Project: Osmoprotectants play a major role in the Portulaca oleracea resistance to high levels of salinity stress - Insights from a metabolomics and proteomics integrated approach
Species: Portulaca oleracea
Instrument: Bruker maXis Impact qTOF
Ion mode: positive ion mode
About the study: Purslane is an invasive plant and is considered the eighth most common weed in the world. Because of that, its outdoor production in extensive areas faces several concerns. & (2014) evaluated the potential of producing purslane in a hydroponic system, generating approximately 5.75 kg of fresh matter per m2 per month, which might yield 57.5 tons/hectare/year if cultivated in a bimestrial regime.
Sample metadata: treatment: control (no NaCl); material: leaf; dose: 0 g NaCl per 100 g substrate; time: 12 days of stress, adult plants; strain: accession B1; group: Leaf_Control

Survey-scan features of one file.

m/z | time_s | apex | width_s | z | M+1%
373.346 | 5 | 4.4e3 | 3 | - | -
590.425 | 5 | 4.1e3 | 2 | - | -
760.820 | 5 | 3.8e3 | 2 | - | -
331.261 | 5 | 3.7e3 | 2 | - | -
502.375 | 5 | 3.5e3 | 1 | - | -
536.612 | 5 | 3.5e3 | 2 | - | -
377.328 | 5 | 3.5e3 | 2 | - | -
388.394 | 5 | 3.4e3 | 2 | - | -
784.576 | 5 | 3.4e3 | 2 | - | -
520.420 | 5 | 3.3e3 | 2 | - | -
365.341 | 5 | 2.8e3 | 2 | - | -
355.294 | 5 | 2.7e3 | 2 | - | -
424.365 | 5 | 2.7e3 | 2 | - | -
482.404 | 5 | 2.6e3 | 4 | - | -
331.131 | 5 | 2.6e3 | 2 | - | -
311.294 | 5 | 2.6e3 | 3 | - | -
310.236 | 5 | 2.5e3 | 3 | - | -
738.535 | 5 | 2.4e3 | 2 | - | -
309.169 | 5 | 2.4e3 | 3 | - | -
329.246 | 5 | 2.3e3 | 2 | - | -
327.077 | 5 | 2.1e3 | 4 | - | -
722.504 | 5 | 2.1e3 | 2 | - | -
526.431 | 5 | 2.1e3 | 3 | - | -
468.389 | 5 | 2.1e3 | 3 | - | -
322.048 | 6 | 2.9e5 | 2 | 1 | 6
430.914 | 6 | 1.6e5 | 2 | 1 | 6
293.175 | 6 | 1.6e5 | 2 | 1 | 18
294.206 | 6 | 5.8e4 | 2 | 1 | 18
838.836 | 6 | 3.2e4 | 2 | 1 | 15
974.811 | 6 | 2.4e4 | 2 | 1 | 16
289.252 | 6 | 2.2e4 | 2 | 1 | 24
299.162 | 6 | 2.2e4 | 2 | 1 | 25
446.887 | 6 | 2.1e4 | 2 | - | -
702.862 | 6 | 2.0e4 | 2 | - | -
566.887 | 6 | 1.8e4 | 2 | - | -
1110.786 | 6 | 1.7e4 | 2 | 1 | 19
297.240 | 6 | 1.3e4 | 2 | - | -
1246.760 | 6 | 1.1e4 | 2 | 1 | 22
696.524 | 6 | 1.0e4 | 2 | 1 | 42
352.897 | 6 | 9.0e3 | 2 | - | -
1382.736 | 6 | 7.4e3 | 2 | - | -
301.141 | 6 | 7.4e3 | 3 | - | -
354.283 | 6 | 7.2e3 | 2 | - | -
343.298 | 6 | 7.1e3 | 2 | 1 | 33
626.660 | 6 | 7.1e3 | 2 | - | -
740.550 | 6 | 6.8e3 | 2 | 1 | 47
854.810 | 6 | 6.7e3 | 2 | - | -
285.220 | 6 | 6.6e3 | 2 | 1 | 22
315.155 | 6 | 6.3e3 | 2 | - | -
305.247 | 6 | 6.1e3 | 2 | - | -
694.508 | 6 | 5.6e3 | 2 | - | -
313.250 | 6 | 5.6e3 | 2 | - | -
990.784 | 6 | 5.2e3 | 2 | - | -
298.240 | 6 | 5.1e3 | 2 | - | -
303.230 | 6 | 5.1e3 | 2 | - | -
627.663 | 6 | 4.9e3 | 2 | - | -
301.214 | 6 | 4.5e3 | 2 | - | -
1126.760 | 6 | 4.5e3 | 2 | - | -
1518.710 | 6 | 4.2e3 | 2 | - | -
326.269 | 6 | 4.1e3 | 2 | - | -
337.311 | 6 | 4.1e3 | 2 | - | -
292.191 | 6 | 4.0e3 | 3 | - | -
333.277 | 6 | 3.8e3 | 2 | - | -
327.268 | 6 | 3.8e3 | 2 | - | -
307.263 | 6 | 3.7e3 | 2 | - | -
718.835 | 6 | 3.6e3 | 2 | - | -
337.251 | 6 | 3.5e3 | 2 | - | -
325.201 | 6 | 3.5e3 | 3 | - | -
297.109 | 6 | 3.0e3 | 2 | - | -
289.214 | 6 | 2.9e3 | 2 | - | -
1557.951 | 6 | 2.9e3 | 3 | - | -
354.894 | 6 | 2.8e3 | 2 | - | -
570.596 | 6 | 2.6e3 | 2 | - | -
562.430 | 6 | 2.6e3 | 2 | - | -
370.222 | 6 | 2.5e3 | 2 | - | -
326.198 | 6 | 2.5e3 | 2 | - | -
1032.770 | 6 | 2.4e3 | 2 | - | -
1168.744 | 6 | 2.3e3 | 2 | - | -
315.231 | 6 | 2.0e3 | 2 | - | -
361.308 | 6 | 1.9e3 | 2 | - | -
1304.717 | 6 | 1.8e3 | 2 | - | -
291.268 | 6 | 7.3e4 | 2 | 1 | 20
294.939 | 6 | 1.9e4 | 2 | - | -
294.287 | 6 | 1.8e4 | 3 | - | -
333.314 | 6 | 1.6e4 | 2 | - | -
315.268 | 6 | 1.5e4 | 3 | 1 | 26
347.330 | 6 | 1.5e4 | 3 | - | -
305.283 | 6 | 1.3e4 | 3 | 1 | 25
361.347 | 6 | 1.3e4 | 2 | - | -
331.299 | 6 | 1.2e4 | 2 | 1 | 29
301.252 | 6 | 8.2e3 | 3 | 1 | 27
350.350 | 6 | 7.9e3 | 3 | - | -
694.140 | 6 | 6.3e3 | 2 | 1 | 48
377.377 | 6 | 5.6e3 | 2 | - | -
403.392 | 6 | 5.1e3 | 2 | - | -
371.327 | 6 | 5.0e3 | 2 | - | -
1194.818 | 6 | 4.9e3 | 3 | 1 | 68
405.409 | 6 | 4.2e3 | 3 | 1 | 36
337.338 | 6 | 4.0e3 | 2 | - | -
309.310 | 6 | 3.3e3 | 3 | - | -
399.358 | 6 | 3.2e3 | 2 | - | -
387.361 | 6 | 3.0e3 | 3 | - | -
341.281 | 6 | 2.9e3 | 2 | - | -
850.783 | 6 | 2.7e3 | 3 | - | -
407.424 | 6 | 2.7e3 | 3 | - | -
292.154 | 6 | 2.6e3 | 3 | - | -
415.393 | 6 | 2.1e3 | 2 | - | -
346.317 | 6 | 1.9e3 | 3 | - | -
622.029 | 7 | 7.0e5 | 2 | 1 | 10
922.010 | 7 | 6.8e5 | 2 | 1 | 14
295.300 | 7 | 6.3e4 | 3 | 1 | 24
323.330 | 7 | 2.8e4 | 3 | 1 | 24
287.237 | 7 | 2.1e4 | 3 | 1 | 19
351.360 | 7 | 4.1e3 | 3 | - | -
644.009 | 7 | 3.6e3 | 4 | - | -
311.330 | 7 | 1.9e3 | 3 | - | -
1221.991 | 7 | 3.7e5 | 2 | 1 | 22
1521.972 | 7 | 1.4e5 | 3 | 1 | 31
943.990 | 7 | 2.9e3 | 4 | - | -
362.926 | 8 | 9.1e3 | 4 | - | -
659.984 | 8 | 8.3e3 | 2 | - | -
959.965 | 8 | 1.1e4 | 2 | 1 | 24
1259.945 | 8 | 9.4e3 | 2 | 1 | 28
1559.926 | 8 | 7.8e3 | 3 | 1 | 36
1243.972 | 8 | 2.0e3 | 4 | - | -
1522.976 | 17 | 3.7e3 | 3 | - | -
489.806 | 17 | 2.9e3 | 6 | - | -
471.795 | 17 | 2.7e3 | 2 | - | -
288.922 | 22 | 3.3e3 | 44 | - | -
485.303 | 27 | 2.3e3 | 43 | - | -
284.957 | 27 | 2.2e3 | 38 | - | -
489.807 | 45 | 2.1e3 | 3 | - | -
477.823 | 53 | 2.4e3 | 4 | 1 | 48
491.839 | 53 | 2.1e3 | 11 | - | -
365.106 | 54 | 1.4e4 | 3 | 1 | 21
495.833 | 54 | 2.3e3 | 4 | 1 | 39
643.236 | 54 | 2.1e3 | 4 | - | -
339.105 | 54 | 3.2e4 | 3 | 1 | 16
433.148 | 54 | 1.1e4 | 3 | 1 | 21
509.849 | 54 | 2.1e3 | 8 | 1 | 45
625.225 | 54 | 2.1e3 | 3 | - | -
355.080 | 55 | 1.1e4 | 3 | 1 | 21
463.158 | 55 | 6.8e3 | 3 | 1 | 27
334.150 | 55 | 6.6e3 | 3 | 1 | 21
379.100 | 55 | 5.6e3 | 4 | 1 | 19
415.137 | 55 | 5.4e3 | 3 | 1 | 21
325.091 | 55 | 4.3e3 | 4 | 1 | 22
311.110 | 55 | 3.0e3 | 3 | - | -
449.121 | 55 | 2.6e3 | 3 | - | -
697.340 | 55 | 2.6e3 | 3 | 1 | 35
317.122 | 55 | 2.5e3 | 4 | - | -
337.091 | 55 | 2.3e3 | 4 | - | -
361.087 | 55 | 2.1e3 | 4 | - | -
375.145 | 55 | 2.0e3 | 2 | - | -
727.349 | 55 | 2.0e3 | 3 | 1 | 51
323.111 | 55 | 3.8e3 | 4 | - | -
431.111 | 55 | 2.7e3 | 4 | 1 | 40
395.074 | 55 | 2.2e3 | 3 | - | -
397.134 | 56 | 4.6e3 | 4 | 1 | 21
303.085 | 56 | 2.7e3 | 4 | - | -
411.163 | 56 | 2.7e3 | 4 | - | -
381.080 | 56 | 2.4e3 | 4 | - | -
409.183 | 56 | 1.1e4 | 4 | 1 | 23
383.116 | 56 | 6.6e3 | 4 | 1 | 18
411.198 | 56 | 5.2e3 | 4 | 1 | 34
287.110 | 56 | 3.1e3 | 4 | 1 | 23
427.171 | 56 | 3.0e3 | 4 | - | -
322.915 | 56 | 2.5e3 | 10 | - | -
409.096 | 56 | 2.3e3 | 2 | - | -
345.137 | 56 | 2.3e3 | 6 | - | -
425.158 | 57 | 7.9e3 | 3 | 1 | 31
1144.659 | 57 | 3.2e3 | 5 | 3 | 173
373.184 | 57 | 2.5e3 | 5 | - | -
859.247 | 57 | 2.3e3 | 3 | - | -
326.232 | 57 | 2.2e3 | 4 | - | -
375.152 | 57 | 2.0e3 | 2 | 1 | 31
355.173 | 58 | 4.7e3 | 5 | - | -
289.090 | 58 | 2.0e3 | 5 | - | -
858.996 | 58 | 1.9e3 | 4 | 2 | 97
322.202 | 58 | 5.8e3 | 4 | 1 | 31
362.194 | 58 | 4.7e3 | 3 | 1 | 34
304.191 | 58 | 4.7e3 | 3 | 1 | 28
371.148 | 58 | 3.8e3 | 5 | - | -
340.212 | 58 | 3.7e3 | 3 | 1 | 26
441.245 | 58 | 2.6e3 | 4 | - | -
527.319 | 58 | 1.9e3 | 2 | - | -
393.189 | 59 | 2.2e3 | 3 | - | -
325.144 | 67 | 4.4e3 | 4 | 1 | 28
934.539 | 67 | 2.1e3 | 4 | 1 | 58
318.301 | 68 | 4.9e3 | 4 | - | -
297.243 | 68 | 2.1e3 | 5 | - | -
758.468 | 70 | 3.7e3 | 5 | 1 | 53
747.428 | 71 | 7.6e3 | 4 | 1 | 56
763.416 | 71 | 4.8e3 | 5 | 1 | 56
293.211 | 71 | 3.0e3 | 8 | - | -
553.277 | 71 | 2.8e3 | 4 | - | -
742.472 | 71 | 6.3e3 | 3 | 1 | 43
537.304 | 71 | 5.2e3 | 4 | 1 | 37
353.269 | 71 | 3.0e3 | 4 | - | -
307.227 | 71 | 2.5e3 | 4 | - | -
